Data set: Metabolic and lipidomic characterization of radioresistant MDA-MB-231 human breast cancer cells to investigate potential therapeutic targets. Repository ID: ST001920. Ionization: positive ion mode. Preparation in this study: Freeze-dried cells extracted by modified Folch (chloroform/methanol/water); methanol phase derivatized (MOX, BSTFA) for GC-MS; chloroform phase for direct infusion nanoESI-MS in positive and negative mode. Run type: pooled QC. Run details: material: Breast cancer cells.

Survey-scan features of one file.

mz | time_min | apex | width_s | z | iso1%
1055.8 | 0.09 | 1.5e4 | 1 | - | -
686.1 | 0.09 | 1.4e4 | 6 | - | -
1044.1 | 0.09 | 1.4e4 | 2 | - | -
1019.9 | 0.09 | 1.3e4 | 1 | - | -
830.6 | 0.09 | 1.3e4 | 2 | - | -
1059.8 | 0.09 | 1.2e4 | 3 | - | -
830.2 | 0.09 | 1.2e4 | 1 | - | -
983.1 | 0.09 | 1.1e4 | 2 | - | -
920.1 | 0.09 | 1.1e4 | 4 | - | -
814.5 | 0.09 | 2.2e4 | 2 | 1 | 81
1168.2 | 0.09 | 1.9e4 | 5 | - | -
595.5 | 0.09 | 1.8e4 | 4 | - | -
504.7 | 0.09 | 1.8e4 | 4 | - | -
687.2 | 0.09 | 1.7e4 | 6 | - | -
704.2 | 0.09 | 1.6e4 | 5 | - | -
775.7 | 0.09 | 1.6e4 | 7 | - | -
1070.3 | 0.09 | 1.6e4 | 4 | - | -
842.4 | 0.09 | 1.4e4 | 2 | - | -
1059.3 | 0.09 | 1.4e4 | 1 | - | -
1072.5 | 0.09 | 1.4e4 | 2 | 1 | 77
744.6 | 0.09 | 1.4e4 | 1 | - | -
829.4 | 0.09 | 1.2e4 | 2 | - | -
829.8 | 0.09 | 1.1e4 | 1 | - | -
832.8 | 0.09 | 2.3e4 | 7 | 1 | 79
790.0 | 0.09 | 2.1e4 | 1 | - | -
895.0 | 0.09 | 1.9e4 | 1 | - | -
590.8 | 0.09 | 1.9e4 | 7 | - | -
816.0 | 0.09 | 1.8e4 | 4 | - | -
680.0 | 0.09 | 1.8e4 | 4 | - | -
607.1 | 0.09 | 1.6e4 | 5 | - | -
812.2 | 0.09 | 1.5e4 | 2 | - | -
617.2 | 0.09 | 1.5e4 | 4 | 1 | 61
523.2 | 0.09 | 1.5e4 | 4 | - | -
533.2 | 0.09 | 1.4e4 | 3 | - | -
1053.8 | 0.09 | 1.3e4 | 2 | - | -
1027.0 | 0.09 | 1.2e4 | 1 | - | -
832.1 | 0.09 | 2.3e4 | 6 | - | -
608.5 | 0.09 | 2.1e4 | 4 | - | -
593.9 | 0.09 | 2.0e4 | 3 | - | -
625.1 | 0.09 | 1.9e4 | 9 | - | -
